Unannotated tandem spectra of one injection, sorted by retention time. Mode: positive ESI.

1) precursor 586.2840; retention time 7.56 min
m/z:
586.287 578.344 575.261 570.282 568.311 567.352 541.893 504.247 500.273 477.309 467.275 459.283 451.260 451.240 428.213 427.191 419.200 411.191 409.278 351.264 351.108 336.217 314.172 311.170 304.166 294.182 293.177 286.144 283.171 277.105 275.198 267.024 265.965 237.111 235.078 113.063
relative abundance:
73.1 11.0 11.6 11.0 21.5 8.6 16.7 8.6 15.5 8.9 8.6 12.5 14.0 23.2 15.8 12.5 23.8 13.7 13.4 10.1 9.2 13.1 9.8 8.3 12.8 13.1 100.0 9.2 17.6 13.1 24.7 9.2 13.4 55.0 10.1 13.7

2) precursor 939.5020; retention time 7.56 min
m/z:
939.506 877.604 856.111 794.468 794.429 793.414 751.317 696.383 691.229 680.264 652.356 632.423 632.407 614.386 613.366 596.380 596.362 595.465 595.389 595.357 590.783 548.375 438.348 438.332 437.361 437.343 420.351 419.341 419.318 412.111 379.296 325.178 309.127 305.086 219.174 205.162
relative abundance:
9.0 9.9 5.1 8.7 8.5 5.2 4.8 4.9 5.2 5.4 4.2 4.7 5.3 5.9 10.7 10.5 7.9 5.1 5.1 9.4 5.2 5.7 15.3 14.8 34.6 100.0 5.3 17.1 4.3 8.6 7.8 4.8 5.4 7.3 4.4 4.5

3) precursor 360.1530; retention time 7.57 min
m/z:
301.181 279.160 218.089 217.089 200.079 199.085 199.074 189.094 189.087 175.077 174.112 174.069 173.099 172.086 171.090 171.083 171.076 161.103 161.094 158.075 155.086 149.061 147.082 145.105 145.098 145.065 141.054 123.090 123.053 123.043 121.063 121.036 121.027 107.054 95.057 95.049
relative abundance:
18.8 13.4 13.5 77.1 10.6 33.5 43.3 100.0 45.9 26.2 11.3 29.2 35.4 11.1 37.5 43.2 34.0 15.7 59.0 11.9 11.0 12.0 20.6 12.0 13.2 28.2 49.7 9.5 13.0 56.2 14.5 35.7 60.7 13.9 17.1 37.4

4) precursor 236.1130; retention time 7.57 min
m/z:
222.122 221.120 220.118 220.107 206.101 194.097 193.101 180.096 179.093 161.072 148.036 81.074
relative abundance:
6.9 100.0 19.5 7.5 10.8 4.0 3.0 3.2 3.2 3.0 3.2 3.6

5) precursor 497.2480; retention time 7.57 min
m/z:
488.788 479.254 463.313 458.219 440.263 440.185 436.278 414.186 397.175 383.208 371.128 369.142 356.270 353.109 341.228 335.699 330.698 327.107 318.262 311.167 311.114 281.148 265.178 248.091 245.114 235.165 222.994 208.056 205.201 188.115 176.158 145.074 133.093 121.067 119.084 107.094
relative abundance:
25.8 59.9 29.1 37.4 30.8 27.5 25.0 28.3 44.1 79.1 39.1 25.0 29.1 23.3 23.3 33.3 34.9 100.0 39.9 39.9 23.3 58.2 39.9 29.1 27.5 24.1 23.3 29.9 43.3 38.3 47.4 39.1 23.3 25.0 45.8 46.6

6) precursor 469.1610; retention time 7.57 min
m/z:
469.158 451.336 451.115 432.269 429.254 429.181 411.258 400.149 398.161 397.318 382.242 371.165 369.190 319.119 296.224 281.162 269.146 252.130 245.123 237.142 236.168 233.123 226.119 209.090 181.136 175.161 175.110 163.120 149.134 147.117 139.119 135.063 134.066 133.067 133.061 112.111
relative abundance:
15.5 28.2 11.7 18.9 23.7 13.1 11.3 11.0 19.6 20.3 11.0 29.9 12.4 100.0 13.1 14.4 17.9 10.7 14.1 14.4 13.1 11.3 19.9 21.3 10.7 22.0 14.8 20.6 13.4 11.3 11.3 13.4 14.8 51.8 17.1 13.4

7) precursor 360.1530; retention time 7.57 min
m/z:
319.189 273.213 217.085 199.074 189.094 189.085 179.111 175.084 175.076 175.067 174.071 173.100 172.088 172.081 171.081 163.070 161.099 158.073 153.068 147.081 145.105 145.097 145.067 145.061 141.058 141.049 131.052 124.053 123.045 123.037 121.038 121.028 115.062 107.051 103.053 95.048
relative abundance:
11.9 10.1 100.0 51.1 89.3 17.4 11.7 13.7 9.4 10.1 13.3 44.5 10.7 10.5 99.3 19.1 44.1 18.5 10.9 15.2 20.3 10.6 21.9 16.2 62.6 17.6 32.6 9.3 44.0 18.4 39.4 76.9 11.0 41.5 10.1 16.9

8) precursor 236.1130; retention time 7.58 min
m/z:
222.126 221.121 220.121 220.108 206.093 165.072 117.073 105.070
relative abundance:
13.2 100.0 11.1 11.8 6.3 4.5 3.7 3.7

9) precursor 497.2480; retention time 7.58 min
m/z:
479.231 469.081 457.142 456.731 456.089 422.681 415.265 396.308 383.218 382.213 382.191 369.247 347.189 329.236 327.113 313.220 307.924 306.246 280.133 277.713 276.126 267.130 250.138 247.123 225.104 220.060 207.077 193.129 183.004 167.077 165.122 135.083 123.099 123.083 90.060 83.090
relative abundance:
32.8 28.7 33.6 26.2 34.4 41.8 27.0 31.1 25.4 25.4 24.6 58.2 36.9 50.0 100.0 41.0 31.1 26.2 36.9 44.3 25.4 24.6 24.6 24.6 28.7 25.4 32.8 35.2 36.1 48.3 24.6 47.5 27.9 36.1 28.7 36.9

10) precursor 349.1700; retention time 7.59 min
m/z:
331.192 313.191 292.160 291.159 275.158 273.153 267.211 249.155 221.118 194.118 194.098 193.085 180.063 163.071 93.071
relative abundance:
7.9 4.1 7.4 100.0 4.7 11.7 3.7 3.1 5.4 4.2 11.4 15.2 4.8 6.4 3.4

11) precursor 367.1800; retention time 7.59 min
m/z:
350.209 322.233 299.060 285.141 283.180 281.143 263.183 254.166 239.165 239.094 227.194 227.136 213.128 212.169 211.173 211.155 211.131 205.126 176.055 169.090 165.128 163.113 159.122 137.140 130.061 129.055 129.049 126.037 111.118 111.079 109.102 107.093 99.085 95.087 83.093 57.035
relative abundance:
38.7 34.8 16.7 17.1 31.3 34.3 13.7 13.2 15.7 20.6 19.6 27.9 24.0 20.1 15.7 20.6 15.2 13.7 14.7 16.2 14.7 17.6 23.0 33.3 22.0 100.0 33.5 18.6 13.2 25.5 37.2 29.4 13.2 18.6 17.1 13.2

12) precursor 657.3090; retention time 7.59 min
m/z:
650.262 640.445 640.396 640.277 617.308 614.249 603.264 599.397 581.257 570.338 559.350 558.329 519.786 505.215 504.310 501.764 493.687 475.261 468.288 467.204 446.251 443.981 427.226 425.201 391.209 381.171 374.706 373.208 356.212 340.207 338.054 333.213 332.700 309.241 198.159 195.064
relative abundance:
46.4 95.7 100.0 39.1 40.6 49.3 43.5 65.2 42.0 42.0 43.5 56.5 39.1 39.1 50.7 72.5 66.7 56.5 40.6 87.0 81.2 76.8 43.5 43.5 50.7 81.2 43.5 40.6 40.6 37.7 49.3 40.6 68.1 56.5 73.9 68.1

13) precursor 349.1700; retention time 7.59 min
m/z:
331.279 331.186 307.180 305.188 292.163 291.159 284.085 273.147 256.141 251.122 204.980 203.097 193.087 180.068 167.051 165.091 163.072 125.104 123.088 123.077 105.073 95.082 93.076 78.985
relative abundance:
5.5 16.5 3.3 3.2 7.9 100.0 3.7 10.2 4.9 3.1 5.1 3.2 8.4 4.7 3.2 3.5 10.1 4.5 6.1 5.6 3.3 3.7 3.1 3.2

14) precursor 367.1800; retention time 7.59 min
m/z:
350.282 327.202 295.112 285.133 284.197 281.137 277.219 249.122 243.121 242.134 241.105 239.113 239.091 239.010 233.150 229.150 226.079 223.088 222.182 215.139 211.170 211.133 209.119 207.075 202.133 179.095 164.088 152.115 147.075 136.092 135.118 133.103 129.053 117.080 107.086 79.057
relative abundance:
15.2 17.6 10.6 10.2 10.2 13.4 15.5 17.6 27.5 14.5 14.1 9.9 28.8 9.9 21.9 13.8 10.6 10.6 10.2 16.2 61.0 9.9 14.1 13.4 19.4 13.0 12.3 11.3 13.0 10.2 26.7 11.3 100.0 22.2 13.4 17.6

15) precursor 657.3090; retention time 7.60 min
m/z:
639.361 639.306 639.167 616.336 603.376 601.275 598.347 578.324 553.304 546.281 540.767 529.688 525.268 505.229 471.332 465.082 444.220 430.103 417.231 417.177 412.685 409.228 405.267 400.829 395.234 371.156 368.189 364.216 253.207 222.155 206.123 157.110 143.105 104.119 93.077 87.056
relative abundance:
41.6 29.4 25.6 27.1 31.0 42.6 42.6 26.4 26.4 28.7 28.7 22.5 26.4 24.0 23.3 38.0 59.7 31.8 31.8 21.7 30.2 25.6 38.0 24.8 26.4 22.5 24.0 100.0 21.7 28.7 23.3 60.5 21.7 70.5 41.9 29.4

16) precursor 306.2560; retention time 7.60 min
m/z:
297.089 292.126 247.178 235.153 225.220 225.041 224.214 219.114 207.193 206.121 188.114 178.123 161.092 146.097 143.138 142.135 138.918 135.086 126.106 125.107 123.116 121.108 110.101 108.044 96.044 95.085 81.069 79.056
relative abundance:
4.9 7.3 8.4 4.9 11.3 5.5 100.0 5.2 7.9 7.3 5.3 12.8 10.5 5.6 5.7 19.1 5.0 7.5 7.2 94.2 6.9 14.2 6.0 8.9 6.6 6.6 5.6 10.4

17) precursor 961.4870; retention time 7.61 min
m/z:
961.478 948.959 944.309 940.731 926.132 923.440 920.144 865.133 862.906 849.416 838.485 799.730 786.317 782.426 736.472 711.872 709.868 696.329 694.130 684.810 673.371 664.292 640.932 636.288 632.239 630.219 605.203 594.147 579.816 524.245 507.149 503.295 417.144 390.273 278.143 185.076
relative abundance:
100.0 0.6 1.0 0.6 1.1 0.6 0.9 0.6 0.7 0.7 0.6 0.6 0.7 0.5 1.1 0.6 1.0 0.6 0.9 0.5 0.6 0.5 0.6 0.6 0.6 0.7 0.6 0.7 1.0 0.5 1.4 0.7 0.7 1.4 0.8 0.5

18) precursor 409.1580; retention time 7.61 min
m/z:
393.241 392.254 392.228 391.243 376.662 369.204 366.215 363.212 362.236 361.117 351.191 349.272 349.196 345.207 285.159 277.240 274.725 269.200 269.139 253.010 245.171 235.141 229.123 219.145 217.125 212.049 211.104 206.042 171.088 169.086 163.111 155.946 133.099 128.112 127.084 112.115
relative abundance:
23.6 42.9 33.6 37.9 22.1 44.3 40.7 35.7 27.9 29.3 22.1 21.4 28.6 27.1 30.0 20.0 36.4 20.7 20.0 21.4 29.3 24.3 20.7 100.0 40.7 26.4 20.0 32.1 47.1 25.7 35.0 24.3 39.3 20.0 24.3 20.2

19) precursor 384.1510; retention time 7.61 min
m/z:
368.259 367.192 344.234 344.188 343.187 303.190 285.235 280.264 267.129 266.178 260.100 259.097 243.243 240.156 235.176 229.158 228.214 218.118 196.169 195.035 181.138 179.103 175.162 170.199 156.125 154.125 123.115 119.086 115.081 113.998 105.035 93.069 91.063 91.054 85.030 83.092
relative abundance:
5.3 5.3 5.8 7.6 6.9 7.6 9.3 5.6 9.1 7.2 23.4 100.0 6.2 8.8 5.3 7.9 5.8 6.2 15.5 5.8 6.3 5.3 6.3 6.5 5.3 5.3 10.9 6.2 7.2 6.0 12.7 5.3 13.2 51.5 5.8 7.6

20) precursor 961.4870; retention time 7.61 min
m/z:
961.475 955.522 952.924 943.359 942.630 924.950 909.927 902.436 891.005 882.559 873.695 872.088 866.895 865.926 852.371 849.206 844.653 832.339 827.767 823.477 819.475 747.136 737.802 729.387 728.361 688.990 670.409 645.208 618.745 618.241 517.870 507.130 342.175 296.177 292.133 273.220
relative abundance:
100.0 2.2 1.9 1.7 1.2 2.3 1.3 1.4 1.3 1.2 1.3 1.5 1.7 1.4 1.2 2.0 1.5 1.3 1.3 1.2 1.3 1.4 1.2 1.3 1.8 2.2 1.2 1.6 1.3 1.4 1.2 1.3 2.1 1.8 1.2 1.1

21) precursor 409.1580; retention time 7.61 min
m/z:
391.279 391.263 391.239 391.208 381.156 373.193 369.189 366.214 353.130 350.061 321.284 318.251 310.279 305.153 295.133 286.112 262.177 253.148 249.149 225.198 215.097 201.068 182.090 179.106 179.077 164.117 161.096 147.123 145.104 143.091 135.092 135.080 123.080 117.071 110.066 109.066
relative abundance:
38.1 40.8 63.1 38.1 77.6 53.9 98.4 48.7 42.1 36.8 42.1 47.4 51.3 51.3 35.5 39.5 36.8 39.5 34.2 36.8 69.7 34.2 36.8 51.3 34.2 76.3 52.6 38.1 56.6 56.6 43.4 52.6 100.0 34.2 44.7 51.3

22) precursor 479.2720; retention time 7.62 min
m/z:
462.299 461.239 437.187 436.317 432.769 421.348 420.264 419.246 406.260 403.246 395.193 391.290 391.263 381.275 370.158 335.217 314.982 307.190 293.185 264.164 253.139 252.170 226.186 217.202 215.175 211.101 201.166 180.081 179.148 175.150 172.037 165.170 165.098 139.070 112.110 67.056
relative abundance:
42.4 75.3 43.5 65.9 44.7 45.9 40.0 87.0 64.7 100.0 42.4 38.8 44.7 38.8 45.9 44.7 52.9 48.2 57.6 42.4 35.3 95.3 40.0 36.5 52.0 70.6 45.9 45.9 35.3 91.7 42.4 40.0 47.0 36.5 50.6 48.2

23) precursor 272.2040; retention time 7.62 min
m/z:
258.183 257.119 254.191 242.191 230.193 229.193 228.184 213.123 212.158 201.155 196.091 195.119 194.070 187.121 185.138 183.114 182.087 181.901 176.103 173.128 169.057 159.105 157.100 156.096 152.067 143.087 142.068 141.069 135.094 130.062 115.027 107.049 98.978 96.939 91.056 71.048
relative abundance:
20.6 11.2 12.2 37.9 16.8 37.9 10.8 100.0 13.6 12.6 11.7 22.0 11.7 12.2 41.0 18.7 10.8 15.4 15.0 10.3 13.1 15.9 17.8 12.6 9.8 20.1 11.7 9.8 14.0 10.8 11.2 30.8 26.6 11.2 38.5 11.2

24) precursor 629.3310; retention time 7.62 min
m/z:
619.860 611.394 611.320 599.766 587.318 585.305 582.670 580.773 576.198 575.372 570.544 565.298 523.293 517.057 506.770 500.269 488.794 485.262 479.285 475.268 472.173 471.219 391.220 382.231 353.227 349.173 333.228 309.207 305.120 275.091 259.084 252.195 229.048 213.073 159.038 139.082
relative abundance:
28.4 44.0 30.3 65.1 30.3 27.5 35.8 31.2 28.4 47.7 26.6 46.8 30.3 42.2 25.7 100.0 27.5 34.9 29.4 26.6 26.6 29.4 56.9 32.1 31.2 33.0 33.0 36.7 34.9 28.4 28.4 36.7 26.6 30.3 27.5 30.3

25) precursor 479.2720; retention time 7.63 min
m/z:
462.222 439.361 421.349 419.177 381.330 380.178 379.147 377.180 377.167 356.158 354.072 353.179 351.222 315.149 304.240 297.226 253.203 249.116 245.195 215.190 215.172 205.159 201.163 201.096 199.149 190.142 187.150 175.150 171.103 149.136 133.105 119.086 115.083 113.059 111.089 109.102
relative abundance:
24.0 44.3 100.0 22.4 22.4 35.8 24.4 20.9 21.7 19.9 17.9 21.0 21.9 16.9 16.9 33.3 25.9 23.4 19.7 64.7 40.3 21.4 54.7 29.4 16.9 20.4 39.3 27.9 17.4 37.3 19.4 43.4 20.4 23.4 57.7 17.9

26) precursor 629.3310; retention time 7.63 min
m/z:
621.294 618.379 611.321 607.361 585.378 580.404 571.354 545.870 526.289 510.265 506.272 500.272 481.269 471.223 465.477 462.228 458.184 457.256 443.188 438.659 363.226 346.245 343.237 339.149 333.172 319.149 317.073 291.136 283.152 264.161 195.124 185.079 129.054 119.087
relative abundance:
23.7 35.9 59.6 32.7 21.2 31.9 22.1 22.9 40.8 27.0 50.6 100.0 22.1 74.3 42.5 22.1 28.6 66.1 38.4 21.2 22.1 21.2 64.5 33.5 27.0 22.1 43.3 21.2 44.9 27.0 36.8 22.1 28.6 35.9

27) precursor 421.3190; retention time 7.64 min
m/z:
403.339 283.243 269.224 258.233 255.214 243.213 239.182 225.172 219.180 215.181 213.168 205.161 203.183 201.163 199.152 187.151 185.135 177.166 175.151 173.135 163.152 161.138 161.128 159.116 149.132 147.118 145.101 139.112 135.120 133.105 131.088 121.102 119.087 109.103 107.086 95.087
relative abundance:
48.7 39.7 28.6 24.0 24.2 23.9 23.2 25.1 45.0 74.1 31.8 36.5 100.0 62.4 27.2 83.2 31.2 23.1 23.9 45.2 27.7 34.9 43.5 62.9 29.1 33.5 30.1 28.2 46.4 49.2 22.6 50.7 39.6 62.0 31.4 42.9

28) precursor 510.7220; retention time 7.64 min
m/z:
505.091 494.252 491.233 490.752 490.725 490.245 490.226 482.085 481.289 481.085 465.206 421.357 409.102 408.089 407.086 395.048 347.079 347.067 335.029 283.023 275.019 275.003 271.064 261.030 254.222 215.181 205.165 201.165 201.158 201.007 187.145 177.163 175.150 173.132 171.116 161.133
relative abundance:
5.8 4.1 8.8 6.0 18.1 12.2 35.6 6.1 3.7 100.0 4.8 4.5 6.0 4.8 24.3 3.4 3.4 6.0 12.3 3.4 3.6 10.7 4.4 22.4 4.3 5.9 4.3 9.7 4.7 5.9 5.0 4.3 3.9 3.6 3.7 3.7

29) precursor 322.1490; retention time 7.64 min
m/z:
304.202 278.087 261.173 253.138 249.974 249.106 248.180 235.109 232.193 229.127 218.165 212.162 211.147 205.096 203.151 196.137 194.039 192.138 189.113 187.100 178.092 175.150 163.113 162.100 157.060 149.134 147.084 145.107 142.047 135.118 125.081 109.104 109.068 107.051 107.045 54.032
relative abundance:
27.6 51.0 24.5 30.6 30.6 25.5 33.7 36.0 24.5 25.5 25.5 25.5 49.0 44.5 46.3 24.5 27.6 34.7 25.5 94.6 25.5 32.7 28.6 55.1 36.8 42.9 61.2 26.5 25.5 24.5 29.6 100.0 25.5 29.6 26.5 24.5

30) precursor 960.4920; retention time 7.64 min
m/z:
960.481 954.458 927.742 888.967 888.466 887.953 887.472 887.444 872.477 815.935 814.415 807.427 806.928 806.442 791.424 733.406 733.304 732.806 732.306 724.805 723.302 660.283 659.789 659.307 659.280 644.291 644.275 571.750 513.120 490.731 490.231 439.360 147.066 129.064 129.055 85.030
relative abundance:
100.0 10.7 6.9 28.7 54.9 83.2 15.6 41.8 11.0 7.1 18.9 14.8 21.2 21.1 12.5 13.9 20.6 31.3 64.3 7.6 16.2 11.8 7.8 13.3 15.9 22.5 7.5 8.0 7.9 9.5 10.9 19.8 20.7 8.3 43.7 13.7

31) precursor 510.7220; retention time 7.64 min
m/z:
505.089 493.205 491.254 491.235 490.730 490.254 490.227 482.091 481.090 421.351 407.090 396.076 347.062 336.034 335.029 275.009 271.058 261.031 227.188 219.186 213.168 205.162 198.027 189.169 187.146 175.149 174.041 161.139 133.111 129.061 119.090 119.084 116.086 109.007 100.121 93.068
relative abundance:
4.4 4.7 4.2 6.6 23.2 12.9 37.9 8.8 100.0 5.2 21.1 5.7 10.5 8.1 24.9 5.0 8.3 32.0 4.9 4.2 4.1 4.1 7.6 5.1 6.6 14.5 5.2 11.0 5.2 5.5 5.6 5.3 6.5 5.8 4.2 4.8

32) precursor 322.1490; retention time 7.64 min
m/z:
305.226 304.114 266.181 265.181 264.147 253.090 248.130 245.092 240.184 232.185 213.160 208.140 207.151 194.077 193.005 188.038 187.154 187.095 182.100 181.120 178.090 168.069 165.129 163.097 161.020 138.051 136.075 126.972 121.103 119.081 108.093 107.098 107.050 96.085 93.071 91.056
relative abundance:
26.0 27.0 26.0 40.0 24.0 25.0 24.0 24.0 38.0 36.0 31.0 62.0 100.0 40.0 33.0 28.0 29.3 78.0 28.0 27.0 64.0 26.0 25.0 24.0 30.0 23.0 33.0 30.0 28.0 35.0 27.0 33.0 62.0 34.6 24.0 56.0

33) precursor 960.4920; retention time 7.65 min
m/z:
960.498 943.904 888.457 887.959 887.436 814.436 807.958 806.934 806.432 733.898 733.383 732.815 732.306 723.802 723.307 718.918 718.434 660.260 659.794 659.766 659.266 650.262 645.289 644.785 644.275 586.243 578.243 556.771 490.233 440.367 422.351 421.356 242.049 171.071 147.069 129.050
relative abundance:
100.0 16.9 67.6 86.4 67.6 32.9 19.8 37.0 62.2 32.8 24.9 66.0 83.3 31.0 33.2 38.9 16.6 19.8 17.2 39.2 31.9 23.3 18.8 23.6 20.4 17.2 23.6 15.6 48.8 20.1 25.8 21.7 38.6 15.6 21.4 28.3

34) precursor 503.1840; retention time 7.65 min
m/z:
503.181 485.268 431.246 412.139 403.223 368.144 355.083 319.188 293.189 275.113 267.104 265.105 257.086 247.097 245.144 232.113 231.113 231.103 229.090 228.130 228.112 214.104 213.105 213.093 211.118 209.123 207.067 205.050 201.099 181.110 153.055 136.088 135.081 132.083 107.050 95.052
relative abundance:
3.4 7.2 4.4 3.2 3.2 3.5 3.4 3.3 3.4 3.9 4.5 5.6 3.5 3.2 4.7 3.2 3.9 11.7 4.8 3.3 4.6 7.5 6.4 47.8 5.4 3.1 5.3 3.5 3.2 4.8 3.8 5.3 100.0 3.9 6.1 3.6

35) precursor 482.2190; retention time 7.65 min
m/z:
465.229 439.340 439.259 431.250 424.250 422.299 421.339 401.123 391.249 382.271 381.148 377.155 372.173 371.226 371.211 343.200 319.193 308.167 304.175 303.099 280.201 270.147 256.169 251.168 242.150 238.171 227.191 217.117 217.098 171.010 159.118 157.087 145.111 135.081 107.091 59.047
relative abundance:
50.5 30.9 51.5 29.9 40.2 35.0 31.9 29.9 28.9 72.2 48.5 31.9 52.6 34.0 28.9 33.0 29.9 37.1 31.9 50.5 30.9 30.9 28.9 100.0 42.3 38.1 41.2 38.1 43.3 50.5 41.2 36.7 39.2 43.3 34.0 28.9

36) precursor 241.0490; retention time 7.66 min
m/z:
226.058 214.163 211.037 208.099 201.071 200.202 199.137 199.052 186.096 183.095 172.075 170.096 167.080 167.067 164.038 163.032 160.023 149.131 143.085 129.065 128.072 121.107 121.103 111.084 110.109 109.100 107.089 107.084 105.080 97.068 96.099 95.086 94.999 93.072 92.050 77.040
relative abundance:
75.6 27.2 23.6 21.8 18.1 25.5 28.0 36.1 32.6 21.8 66.5 19.4 100.0 24.2 34.5 67.2 28.4 18.8 26.0 17.2 24.2 19.2 18.2 26.0 18.1 27.2 24.2 29.0 29.6 27.2 18.8 62.8 24.8 32.4 64.9 20.6

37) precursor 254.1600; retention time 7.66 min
m/z:
240.165 239.172 239.143 236.158 225.150 224.143 212.084 210.138 210.126 197.130 197.118 197.057 196.109 185.119 183.104 172.115 172.081 171.108 171.100 170.098 156.083 155.026 153.973 153.097 146.079 145.088 141.070 139.121 135.084 121.063 119.044 108.096 105.066 93.072 67.052 57.019
relative abundance:
14.8 24.5 10.9 45.9 65.6 100.0 11.7 31.1 15.2 21.4 18.8 10.9 30.4 17.1 27.6 10.5 19.4 26.7 26.7 24.5 21.8 9.7 19.1 24.9 9.7 10.1 10.9 16.3 46.7 11.7 10.1 9.7 10.5 16.3 9.7 10.1

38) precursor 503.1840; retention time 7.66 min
m/z:
486.285 485.284 485.263 443.239 432.264 422.151 422.134 415.119 404.216 386.269 381.207 369.093 319.159 293.122 278.986 263.085 242.186 232.102 231.101 229.118 222.137 214.099 214.081 213.094 207.075 189.091 185.099 161.098 136.090 135.082 134.100 131.054 122.107 121.030 107.054 107.043
relative abundance:
7.0 16.4 10.1 6.7 7.5 6.0 7.5 6.0 7.0 6.3 6.2 7.8 6.2 8.7 8.4 7.6 7.0 6.0 10.0 6.8 9.2 10.5 7.6 78.4 21.8 9.0 16.9 6.8 18.1 100.0 8.8 8.2 13.0 11.4 8.6 6.5

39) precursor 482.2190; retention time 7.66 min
m/z:
464.379 463.402 442.179 441.218 441.171 397.220 389.241 389.191 388.867 345.290 345.205 337.158 336.204 334.228 329.227 317.659 314.183 296.091 284.155 283.201 271.218 265.091 259.158 239.103 231.076 222.126 209.176 177.122 168.020 158.129 158.095 152.084 147.117 131.093 112.117 111.082
relative abundance:
49.3 85.9 100.0 82.1 59.2 70.4 45.1 43.7 47.9 43.7 84.5 50.7 42.3 57.2 53.5 49.3 49.3 53.5 50.7 59.2 71.9 53.5 52.1 73.2 46.5 84.5 42.3 60.6 47.9 47.9 69.0 45.1 88.8 46.5 60.2 47.9

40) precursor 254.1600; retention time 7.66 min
m/z:
254.164 240.173 239.166 239.106 238.161 225.152 224.146 224.127 213.081 211.140 210.128 192.097 185.136 184.112 183.092 181.094 181.076 175.112 172.127 171.103 169.097 167.051 138.024 135.080 130.059 128.063 128.046 121.103 121.096 118.082 117.073 117.060 109.101 107.056 107.049 95.050
relative abundance:
26.8 12.3 27.2 12.7 31.3 32.3 33.1 11.8 11.8 54.2 33.3 11.4 25.9 23.2 15.4 16.3 14.1 13.6 17.3 86.0 22.2 14.5 13.2 100.0 11.4 19.5 44.0 15.1 21.0 25.0 26.3 13.6 17.7 23.3 23.7 11.4

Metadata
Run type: blank
Data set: CoverCrop RootExudates LCMS/MS DDA
